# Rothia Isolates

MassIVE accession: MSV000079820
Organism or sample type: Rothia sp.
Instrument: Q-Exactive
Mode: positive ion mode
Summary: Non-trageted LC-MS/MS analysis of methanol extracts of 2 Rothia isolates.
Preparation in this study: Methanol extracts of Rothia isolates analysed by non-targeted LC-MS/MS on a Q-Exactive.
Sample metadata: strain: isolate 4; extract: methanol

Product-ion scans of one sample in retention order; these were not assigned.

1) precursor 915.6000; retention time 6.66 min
915.6003 [100], 913.7399 [4], 226.9523 [3], 118.1595 [3]

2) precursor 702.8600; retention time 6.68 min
226.9512 [100], 158.9639 [50], 90.9771 [38], 362.9256 [26], 430.9134 [6], 294.9380 [6], 226.9305 [5]

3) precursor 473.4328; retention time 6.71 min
473.4348 [100], 135.0028 [21], 203.0671 [4], 267.1078 [3], 269.0401 [3], 90.9775 [2]

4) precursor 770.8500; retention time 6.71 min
226.9512 [100], 158.9639 [49], 90.9781 [33], 362.9259 [21], 430.9146 [11], 226.9305 [5], 294.9425 [5]

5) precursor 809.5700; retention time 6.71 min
809.5673 [100], 708.5352 [19], 437.1927 [8], 158.9665 [7], 226.9545 [6], 90.9779 [6], 799.3823 [6], 453.2703 [6], 747.5748 [5], 704.2714 [5]

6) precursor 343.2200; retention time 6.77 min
343.2222 [100], 87.0454 [30], 90.9781 [13], 281.2521 [10], 299.2003 [9], 113.0608 [8], 148.9832 [5], 299.1691 [4], 302.1490 [4], 303.1579 [4]

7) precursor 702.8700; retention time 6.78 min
226.9512 [100], 158.9639 [57], 90.9771 [43], 362.9258 [24], 294.9388 [6], 430.9151 [6], 227.9585 [4]

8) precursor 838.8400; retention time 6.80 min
226.9512 [100], 158.9639 [52], 90.9780 [31], 362.9256 [25], 430.9134 [25]

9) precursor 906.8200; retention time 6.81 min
226.9511 [100], 158.9639 [39], 90.9781 [28], 362.9254 [21], 430.9152 [20]

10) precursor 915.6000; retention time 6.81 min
915.5927 [100], 226.9548 [24], 373.2354 [10], 899.5545 [7], 90.9778 [7], 717.2949 [7], 725.6777 [6], 170.0161 [6], 655.3632 [6], 228.2063 [6]

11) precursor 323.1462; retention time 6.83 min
323.1461 [100], 251.1250 [11], 90.9771 [6], 255.0611 [2], 252.1329 [2], 189.0526 [2], 172.0986 [1], 189.0150 [1], 251.1002 [1], 158.9655 [1]

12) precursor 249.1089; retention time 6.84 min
249.1096 [100], 87.0445 [89], 90.9777 [22], 200.2461 [15], 87.0407 [14], 164.1043 [12]

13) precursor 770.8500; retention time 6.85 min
226.9512 [100], 158.9640 [47], 90.9781 [34], 362.9260 [24], 430.9117 [13], 294.9433 [6], 226.9306 [6]

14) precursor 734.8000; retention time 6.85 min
226.9512 [100], 158.9662 [51], 90.9781 [45], 362.9258 [14]

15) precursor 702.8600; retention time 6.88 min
226.9512 [100], 158.9639 [45], 90.9771 [35], 362.9262 [19], 294.9389 [7], 430.9131 [6], 227.9583 [4]

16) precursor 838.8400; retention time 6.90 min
226.9512 [100], 158.9639 [39], 362.9261 [28], 90.9781 [26], 430.9134 [20], 226.9307 [7], 294.9439 [6]

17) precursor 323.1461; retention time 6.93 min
323.1461 [100], 251.1250 [11], 90.9780 [6], 255.0575 [3], 189.0522 [2], 87.0454 [2], 252.1324 [2], 101.0612 [2], 189.0156 [2], 186.1140 [1]

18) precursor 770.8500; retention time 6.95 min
226.9512 [100], 158.9640 [48], 90.9781 [36], 362.9261 [24], 430.9122 [11]

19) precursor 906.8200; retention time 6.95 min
226.9512 [100], 158.9662 [51], 90.9781 [30], 430.9130 [25], 362.9256 [20]

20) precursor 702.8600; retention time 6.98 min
226.9512 [100], 158.9639 [46], 90.9770 [38], 362.9255 [19], 430.9134 [6], 294.9429 [4]

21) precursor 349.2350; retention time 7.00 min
213.0142 [100], 303.2326 [69], 283.0900 [57], 304.2635 [45], 86.0611 [37], 303.1997 [36], 281.0022 [35], 305.2126 [29], 323.8432 [27], 264.1785 [27]

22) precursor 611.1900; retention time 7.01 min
91.0578 [100], 355.0698 [81], 285.0096 [58], 356.0700 [55], 299.0613 [45], 239.0985 [45], 357.0673 [38], 167.0553 [35], 286.0148 [21], 240.1006 [19]

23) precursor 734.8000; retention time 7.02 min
226.9513 [100], 158.9662 [45], 90.9780 [38], 362.9257 [14]

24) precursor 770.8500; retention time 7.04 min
226.9512 [100], 158.9639 [45], 90.9771 [36], 362.9253 [23], 430.9136 [11], 227.9579 [5]

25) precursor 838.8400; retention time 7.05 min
226.9513 [100], 158.9639 [44], 90.9771 [30], 362.9256 [22], 430.9124 [17], 227.9576 [5]

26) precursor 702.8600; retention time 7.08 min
226.9512 [100], 158.9640 [51], 90.9771 [38], 362.9258 [20], 294.9385 [6], 430.9120 [5], 227.9580 [4]

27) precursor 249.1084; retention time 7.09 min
87.0454 [100], 90.9779 [70], 124.0891 [20], 240.0188 [18], 117.0204 [15], 81.0708 [15], 89.9269 [15]

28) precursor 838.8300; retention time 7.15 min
226.9512 [100], 158.9639 [43], 90.9771 [29], 362.9259 [28], 430.9130 [18], 294.9421 [6], 498.9099 [5]

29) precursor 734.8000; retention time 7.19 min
226.9512 [100], 90.9781 [49], 158.9639 [48], 362.9257 [19], 294.9433 [7]

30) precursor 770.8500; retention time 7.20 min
226.9512 [100], 158.9640 [49], 90.9771 [39], 362.9261 [24], 430.9131 [12], 294.9436 [5]

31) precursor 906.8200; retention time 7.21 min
226.9513 [100], 158.9640 [36], 362.9256 [25], 430.9135 [24], 90.9781 [23]

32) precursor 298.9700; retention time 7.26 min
162.9976 [100], 135.0028 [19], 90.9771 [15], 184.8887 [11], 164.0030 [7], 231.1006 [5], 113.0613 [5], 230.9886 [5]

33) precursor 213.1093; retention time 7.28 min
213.1118 [100], 172.0779 [76], 130.0861 [75], 87.0453 [33], 145.0445 [31], 141.0677 [29], 108.0822 [24], 88.0769 [24], 107.0503 [14], 129.0488 [14]

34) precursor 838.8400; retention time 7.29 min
226.9512 [100], 158.9640 [41], 90.9771 [27], 362.9256 [27], 430.9138 [19], 226.9307 [6], 294.9431 [4]

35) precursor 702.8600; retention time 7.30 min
226.9512 [100], 158.9639 [43], 90.9771 [37], 362.9256 [22], 430.9132 [6], 294.9389 [6], 227.9547 [4]

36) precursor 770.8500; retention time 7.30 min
226.9511 [100], 158.9639 [46], 90.9780 [33], 362.9259 [23], 430.9132 [12], 227.9581 [5]

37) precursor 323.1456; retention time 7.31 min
323.1462 [100], 251.1248 [11], 90.9771 [5], 189.0155 [2], 255.0611 [2], 189.0524 [2], 186.1138 [1], 172.0981 [1], 184.9822 [1], 87.0451 [1]

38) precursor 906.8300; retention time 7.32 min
226.9512 [100], 158.9639 [44], 90.9780 [28], 362.9261 [22], 430.9151 [18]

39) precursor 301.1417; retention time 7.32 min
113.0599 [100], 90.9772 [39], 162.9998 [26], 256.2656 [20], 148.9834 [18], 235.0578 [12], 261.1111 [9], 235.0201 [8], 239.2022 [7], 285.2247 [6]

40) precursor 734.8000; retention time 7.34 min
226.9511 [100], 158.9661 [54], 90.9780 [39], 362.9264 [16], 226.9306 [7]

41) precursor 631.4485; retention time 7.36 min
563.4636 [100], 564.4672 [52], 90.9771 [35], 158.9661 [8], 565.4822 [7], 226.9545 [6]

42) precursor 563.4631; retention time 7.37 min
563.4644 [100], 90.9771 [11], 158.9657 [6], 226.9541 [3], 522.5693 [2], 477.4488 [2], 428.3283 [2], 555.5933 [2], 470.8393 [1], 181.2265 [1]

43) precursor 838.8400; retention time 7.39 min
226.9511 [100], 158.9639 [45], 362.9253 [31], 90.9771 [30], 430.9117 [25], 294.9443 [7]

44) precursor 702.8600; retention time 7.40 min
226.9511 [100], 158.9639 [49], 90.9780 [37], 362.9252 [16], 294.9376 [5], 430.9131 [4]

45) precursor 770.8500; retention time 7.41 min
226.9512 [100], 158.9639 [48], 90.9771 [30], 362.9255 [24], 430.9126 [14], 294.9440 [4]

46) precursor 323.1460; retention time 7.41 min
323.1461 [100], 251.1250 [12], 90.9770 [6], 255.0618 [2], 189.0163 [2], 252.1327 [2], 87.0452 [2], 186.1148 [1], 189.0511 [1], 184.9821 [1]

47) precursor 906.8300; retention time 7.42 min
226.9510 [100], 158.9640 [47], 90.9771 [28], 362.9266 [27], 430.9139 [24], 226.9304 [6]

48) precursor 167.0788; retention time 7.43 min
167.0816 [100], 87.0456 [99], 124.0887 [24], 125.0841 [10], 88.0490 [8]

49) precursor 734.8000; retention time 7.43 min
226.9511 [100], 158.9661 [43], 90.9780 [38], 362.9265 [14]

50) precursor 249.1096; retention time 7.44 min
249.1089 [100], 87.0454 [57], 124.0884 [13], 92.0763 [10], 88.0488 [8], 75.1038 [8]

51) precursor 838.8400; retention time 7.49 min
226.9512 [100], 158.9662 [42], 90.9780 [29], 362.9259 [25], 430.9135 [23], 294.9425 [6], 227.9585 [5]

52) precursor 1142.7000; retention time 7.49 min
226.9514 [100], 158.9662 [38], 90.9782 [32], 343.2278 [31], 362.9328 [26], 172.1353 [23], 172.0979 [22], 430.9218 [21], 144.1028 [19], 357.2436 [13]

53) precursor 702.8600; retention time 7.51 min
226.9512 [100], 158.9639 [51], 90.9770 [38], 362.9256 [19], 430.9133 [4]

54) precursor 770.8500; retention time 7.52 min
226.9511 [100], 158.9639 [50], 90.9780 [35], 362.9257 [21], 430.9142 [12], 294.9431 [5]

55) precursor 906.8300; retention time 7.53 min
226.9512 [100], 158.9640 [45], 90.9771 [31], 430.9124 [21], 362.9253 [21]

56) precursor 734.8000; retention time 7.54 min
226.9511 [100], 158.9639 [46], 90.9771 [37], 362.9252 [14], 226.9305 [6]

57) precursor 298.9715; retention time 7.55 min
162.9976 [100], 135.0028 [22], 90.9771 [20], 184.8915 [9], 230.9887 [8], 231.1007 [5], 164.0026 [4]

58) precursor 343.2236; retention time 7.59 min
343.2226 [100], 87.0454 [31], 90.9779 [14], 148.9842 [13], 299.1997 [5], 302.1465 [5], 113.0609 [4], 301.1445 [4], 303.1578 [4], 281.2500 [4]

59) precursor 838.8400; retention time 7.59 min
226.9512 [100], 158.9640 [43], 90.9781 [28], 362.9254 [24], 430.9114 [17], 294.9434 [5], 227.9573 [5]

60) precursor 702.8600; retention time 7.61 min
226.9513 [100], 158.9640 [51], 90.9771 [36], 362.9262 [19], 294.9383 [6], 430.9130 [5], 227.9550 [5]

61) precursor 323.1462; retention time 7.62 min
323.1462 [100], 251.1251 [11], 90.9772 [5], 255.0618 [3], 189.0522 [2], 189.0164 [2], 172.0993 [2], 87.0449 [1], 252.1316 [1], 120.9882 [1]

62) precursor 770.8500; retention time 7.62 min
226.9513 [100], 158.9640 [51], 90.9781 [34], 362.9265 [23], 430.9126 [12], 294.9442 [5], 227.9586 [4]

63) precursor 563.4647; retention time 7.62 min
563.4645 [100], 90.9771 [21], 158.9661 [10], 299.2606 [3], 359.2220 [3], 226.9538 [2], 95.0871 [2], 409.1967 [2], 83.0865 [2], 123.8835 [2]

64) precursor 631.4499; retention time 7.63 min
563.4641 [100], 564.4687 [48], 90.9772 [38], 226.9516 [15], 158.9662 [10], 565.4764 [8]

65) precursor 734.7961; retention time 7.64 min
226.9513 [100], 158.9639 [47], 90.9771 [35], 362.9254 [18]

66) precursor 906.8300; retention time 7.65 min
226.9512 [100], 158.9641 [41], 90.9772 [29], 430.9126 [24], 362.9257 [23], 227.9585 [5]

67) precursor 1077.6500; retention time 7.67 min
1077.6520 [100], 226.9509 [15], 158.9659 [12], 90.9781 [11], 879.7139 [2], 429.6940 [2], 258.1552 [2], 221.9861 [2]

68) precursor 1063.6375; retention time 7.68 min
1063.6378 [100], 226.9516 [13], 158.9642 [11], 90.9782 [7], 216.9254 [5], 365.1092 [2], 420.8914 [2], 577.0874 [2], 558.9709 [2], 733.3774 [1]

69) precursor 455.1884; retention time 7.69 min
455.1880 [100], 184.8887 [64], 252.8760 [38], 320.8628 [9], 90.9781 [6], 87.0446 [6], 184.9798 [4], 413.2739 [3], 252.9703 [3], 184.8659 [3]

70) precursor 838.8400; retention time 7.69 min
226.9512 [100], 158.9640 [47], 90.9771 [31], 362.9260 [22], 430.9132 [19], 294.9385 [5], 227.9549 [4]

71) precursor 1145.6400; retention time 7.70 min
226.9512 [100], 90.9771 [68], 158.9640 [63], 1077.6597 [24], 1078.6562 [19], 362.9267 [18], 430.9215 [10], 267.0489 [7], 227.9571 [4]

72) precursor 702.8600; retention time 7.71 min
226.9511 [100], 158.9639 [53], 90.9770 [41], 362.9258 [19], 430.9129 [6], 294.9384 [5]

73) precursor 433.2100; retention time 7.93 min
155.0702 [100], 433.2053 [34], 173.0808 [19], 217.1069 [16], 111.0454 [14], 156.0755 [12], 90.9779 [10], 389.1856 [5], 264.8762 [5], 127.0769 [4]

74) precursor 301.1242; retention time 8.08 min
301.1249 [100], 251.8855 [11], 256.8918 [5], 224.9014 [5], 254.8527 [5], 237.9122 [5], 236.8811 [5], 254.8917 [5], 89.0610 [4], 195.8975 [2]

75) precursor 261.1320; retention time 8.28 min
261.1305 [100], 155.0701 [63], 237.9082 [38], 173.0834 [19], 84.9611 [15], 120.0823 [14], 111.0457 [11], 136.0773 [10], 255.9205 [8], 129.0554 [5]

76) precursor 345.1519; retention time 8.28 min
345.1512 [100], 322.8685 [18], 294.8706 [7], 309.8592 [3], 135.0229 [3], 141.9956 [2], 323.8672 [2], 161.9853 [2]

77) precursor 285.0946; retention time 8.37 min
285.0943 [100], 224.9003 [13], 263.9083 [13], 206.8891 [9], 262.8817 [7], 244.8880 [5], 239.0896 [5], 89.0605 [5], 156.9953 [5], 203.8861 [4]

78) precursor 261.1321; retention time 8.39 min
261.1308 [100], 155.0701 [60], 237.9082 [23], 173.0832 [16], 84.9608 [12], 120.0822 [11], 111.0453 [5], 136.0772 [5], 83.0504 [4], 156.0749 [4]

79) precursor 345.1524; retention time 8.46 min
345.1515 [100], 322.8685 [17], 294.8726 [5], 323.8682 [3], 89.0612 [3], 177.9547 [2], 276.1093 [2], 91.9646 [2]

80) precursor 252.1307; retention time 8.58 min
252.1313 [100], 172.0966 [46], 87.0446 [23], 228.9128 [13], 200.9189 [10], 103.0768 [9], 197.1199 [8], 218.9320 [8], 234.1251 [7], 224.9017 [7]

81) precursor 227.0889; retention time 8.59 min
227.0924 [100], 200.9185 [83], 90.9781 [58], 203.9412 [58], 86.0971 [53], 163.9425 [51], 218.9290 [49], 170.0836 [42], 181.9510 [38], 181.0971 [35]

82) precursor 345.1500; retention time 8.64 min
345.1516 [100], 322.8679 [15], 294.8731 [10], 87.0452 [4], 323.8676 [4], 341.0296 [2], 232.2274 [2], 109.0908 [2], 94.0774 [2]

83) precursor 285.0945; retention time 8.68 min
224.8999 [100], 89.0606 [94], 263.9073 [76], 244.8874 [75], 241.1328 [71], 276.8808 [70], 139.0499 [67], 133.0700 [64], 84.9610 [61], 142.9526 [56]

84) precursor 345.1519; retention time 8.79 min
345.1515 [100], 322.8683 [19], 294.8707 [7], 276.8582 [3], 103.1437 [3], 163.1751 [2]

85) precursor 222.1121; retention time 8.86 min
155.9767 [100], 200.9720 [75], 222.1157 [68], 177.9561 [53], 159.9689 [40], 113.9652 [35], 119.0494 [32], 178.1226 [31], 156.9825 [24], 141.9586 [21]

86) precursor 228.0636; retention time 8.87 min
200.9185 [100], 181.0971 [91], 218.9291 [86], 163.9423 [64], 170.0830 [48], 181.9529 [48], 190.9367 [44], 128.9526 [36], 86.0614 [35], 86.0977 [35]

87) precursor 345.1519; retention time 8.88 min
345.1515 [100], 322.8687 [12], 275.2478 [3], 210.9262 [3], 236.9311 [2]

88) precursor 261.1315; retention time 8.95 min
261.1306 [100], 155.0701 [60], 237.9079 [16], 173.0832 [15], 111.0456 [11], 120.0823 [11], 84.9612 [9], 129.0562 [5], 83.0501 [4], 156.0749 [4]

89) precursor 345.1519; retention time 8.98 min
345.1514 [100], 322.8686 [12], 294.8720 [3], 187.7786 [2]

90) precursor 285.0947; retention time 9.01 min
285.0943 [100], 89.0611 [8], 263.9081 [7], 239.0918 [5], 274.8842 [5], 262.8793 [4], 229.1969 [4], 95.0866 [4], 99.9374 [4], 90.8857 [4]
